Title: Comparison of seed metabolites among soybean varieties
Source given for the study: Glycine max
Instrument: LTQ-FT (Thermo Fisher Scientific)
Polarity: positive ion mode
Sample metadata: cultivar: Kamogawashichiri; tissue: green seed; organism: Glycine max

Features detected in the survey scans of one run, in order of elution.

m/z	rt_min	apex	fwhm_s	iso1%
625.291	9.86	8.5e2	29	-
906.429	9.90	2.5e3	13	93
378.016	9.94	1.1e3	26	-
552.178	9.94	1.1e3	16	-
235.181	9.99	4.7e3	35	-
609.266	9.99	1.1e3	116	-
379.039	10.04	1.6e3	39	-
1118.774	10.04	1.2e3	20	-
235.182	10.14	4.1e3	12	-
391.285	10.29	2.0e3	83	-
810.872	10.29	1.6e3	532	-
378.016	10.39	1.0e3	27	-
541.281	10.44	9.0e2	39	-
1104.710	10.44	8.9e2	120	-
236.184	10.44	8.4e2	66	-
1139.702	10.44	7.6e2	42	-
810.349	10.54	8.8e2	283	-
1119.694	10.59	8.5e2	63	-
474.219	10.64	1.2e3	57	-
810.395	10.64	1.1e3	142	83
1119.781	10.69	9.3e2	207	-
376.019	10.74	9.5e2	27	-
540.612	10.84	1.2e3	47	-
378.016	10.94	1.1e3	30	-
1118.773	10.99	1.3e3	52	-
1147.761	10.99	1.2e3	122	-
249.206	11.04	7.8e2	35	-
323.110	11.09	3.7e3	8	-
376.019	11.09	1.2e3	18	-
322.092	11.13	4.6e3	11	-
161.051	11.13	1.3e3	8	-
643.207	11.17	6.0e3	13	-
323.114	11.17	1.2e3	16	-
643.224	11.17	1.1e3	10	-
322.111	11.21	5.6e3	16	12
161.052	11.21	2.2e3	8	-
811.920	11.21	2.1e3	184	-
322.117	11.21	1.9e3	16	35
664.224	11.21	1.8e3	16	46
1118.637	11.21	8.0e2	170	-
161.051	11.26	1.1e3	15	-
469.354	11.30	1.3e3	102	-
551.352	11.34	1.9e3	19	84
1118.814	11.34	1.0e3	125	-
381.036	11.39	9.4e2	24	-
376.032	11.39	7.6e2	35	-
810.897	11.44	1.2e3	56	-
474.217	11.44	1.1e3	17	-
221.092	11.44	8.6e2	14	-
380.032	11.53	4.9e3	57	-
378.045	11.53	9.7e2	104	-
1123.699	11.53	8.7e2	40	-
474.219	11.57	4.0e3	15	-
1123.680	11.57	1.1e3	122	-
610.211	11.57	8.0e2	51	-
611.288	11.57	7.8e2	113	-
304.144	11.61	6.3e3	10	-
304.157	11.61	5.6e3	10	-
666.133	11.61	3.4e3	15	-
152.074	11.61	1.7e3	13	-
152.074	11.61	1.7e3	7	-
173.128	11.61	1.7e3	13	-
380.301	11.61	1.4e3	18	-
1102.785	11.61	1.1e3	80	-
338.254	11.61	8.0e2	10	-
1232.796	11.65	2.0e3	18	78
173.129	11.65	1.5e3	13	-
376.019	11.65	1.1e3	29	-
405.197	11.65	8.2e2	40	-
811.445	11.70	1.2e3	43	-
524.198	11.74	3.1e3	8	-
1146.758	11.74	1.7e3	122	-
378.025	11.79	1.8e3	430	-
1139.615	11.79	8.9e2	53	-
381.035	11.79	8.7e2	17	-
391.285	11.83	2.5e3	24	-
1141.661	11.83	1.3e3	119	-
376.018	11.83	1.2e3	11	-
235.177	11.83	8.6e2	57	-
474.219	11.98	2.9e3	13	-
522.380	11.98	1.3e3	10	-
377.041	12.02	9.8e2	123	-
320.595	12.05	5.0e3	8	-
380.032	12.05	4.6e3	59	-
871.945	12.05	2.1e3	8	-
1102.748	12.05	2.0e3	56	-
160.545	12.05	1.6e3	6	-
378.020	12.05	1.5e3	106	-
610.299	12.05	1.5e3	24	-
376.019	12.05	1.4e3	16	-
609.220	12.05	1.3e3	16	-
1139.739	12.05	1.3e3	13	-
609.242	12.05	1.2e3	59	-
810.827	12.05	1.1e3	36	-
610.259	12.05	9.6e2	95	-
610.246	12.05	9.1e2	24	-
382.030	12.05	7.7e2	30	-
321.605	12.08	5.6e3	8	55
235.181	12.08	5.2e3	19	17
492.157	12.08	5.0e3	8	-
321.586	12.08	2.9e3	8	-
810.461	12.08	1.4e3	537	-
378.016	12.08	1.4e3	69	-
235.173	12.08	1.0e3	39	-
380.022	12.08	7.8e2	81	-
160.548	12.11	4.1e3	8	-
438.210	12.11	2.8e3	10	-
1139.702	12.15	1.0e3	70	-
378.016	12.15	9.8e2	25	-
1118.775	12.19	1.2e3	16	-
1118.645	12.19	7.9e2	19	-
235.180	12.24	4.8e3	31	-
323.183	12.29	2.7e3	14	-
469.354	12.29	1.4e3	27	-
1119.695	12.29	1.2e3	54	-
376.019	12.33	1.1e3	35	-
416.119	12.38	2.5e3	12	-
420.186	12.43	5.5e3	12	-
438.197	12.43	4.0e3	15	-
420.189	12.43	2.1e3	15	-
420.174	12.43	1.4e3	9	-
420.163	12.43	8.9e2	9	-
249.206	12.48	9.9e2	65	-
450.210	12.63	2.7e3	11	-
1102.748	12.63	1.0e3	49	-
705.320	12.68	1.9e3	11	-
376.032	12.72	8.2e2	45	-
612.269	12.77	1.4e3	11	-
469.241	12.82	2.2e3	14	-
1118.636	12.82	9.3e2	137	-
811.375	12.87	9.1e2	172	-
235.180	12.92	5.5e3	43	-
552.143	12.92	1.7e3	32	-
541.281	12.92	1.2e3	52	-
378.035	13.01	6.6e3	380	-
378.016	13.01	1.2e3	49	-
810.892	13.01	8.8e2	46	-
538.218	13.11	6.4e3	9	52
420.186	13.11	5.2e3	9	-
438.197	13.11	4.2e3	9	-
391.285	13.16	2.2e3	88	19
267.144	13.16	2.0e3	12	-
304.641	13.16	7.9e2	31	-
267.144	13.20	2.9e3	11	-
485.129	13.20	2.9e3	17	-
242.566	13.20	1.8e3	20	-
284.171	13.20	1.6e3	20	-
523.097	13.20	1.2e3	32	-
485.124	13.25	6.6e3	11	24
380.032	13.25	4.7e3	61	-
485.108	13.25	4.0e3	11	-
242.567	13.25	2.2e3	8	-
499.156	13.29	1.4e3	14	-
1118.773	13.29	1.3e3	17	-
376.019	13.39	1.1e3	88	-
551.352	13.44	2.0e3	95	-
810.391	13.44	9.8e2	26	-
266.232	13.44	8.2e2	92	-
499.156	13.54	4.1e3	12	-
1139.614	13.59	8.7e2	98	-
413.166	13.69	1.8e3	15	-
399.186	13.69	1.1e3	18	-
235.180	13.84	5.9e3	62	-
810.897	13.84	1.1e3	76	-
402.192	13.89	2.8e3	14	-
401.690	13.89	2.2e3	14	-
311.123	13.89	1.8e3	14	-
607.259	13.89	1.7e3	15	-
304.637	13.89	8.6e2	192	-
379.039	13.93	1.6e3	56	-
207.111	13.93	1.3e3	13	-
166.085	13.98	2.9e3	10	-
810.371	13.98	2.3e3	530	-
304.634	13.98	1.2e3	150	-
207.113	14.02	6.1e3	8	-
166.086	14.02	5.6e3	8	-
556.364	14.02	2.6e3	13	-
235.177	14.02	1.5e3	97	-
166.084	14.02	1.1e3	27	-
556.167	14.06	3.1e3	10	-
1123.697	14.06	1.0e3	39	-
266.232	14.06	8.8e2	87	-
236.184	14.11	1.2e3	33	-
311.127	14.11	1.2e3	16	-
311.117	14.11	1.0e3	16	-
811.919	14.15	1.8e3	51	-
540.613	14.15	1.7e3	24	-
378.016	14.19	1.4e3	57	-
235.180	14.24	6.6e3	31	-
380.032	14.24	5.1e3	50	-
551.352	14.24	2.2e3	86	-
1104.710	14.24	9.9e2	41	-
378.029	14.24	9.4e2	119	-
1124.697	14.24	9.1e2	34	-
540.946	14.29	1.6e3	53	-
376.019	14.29	1.1e3	34	-
325.186	14.29	1.1e3	14	-
376.124	14.34	3.3e3	17	-
220.118	14.38	5.4e3	11	-
585.231	14.38	1.5e3	14	-
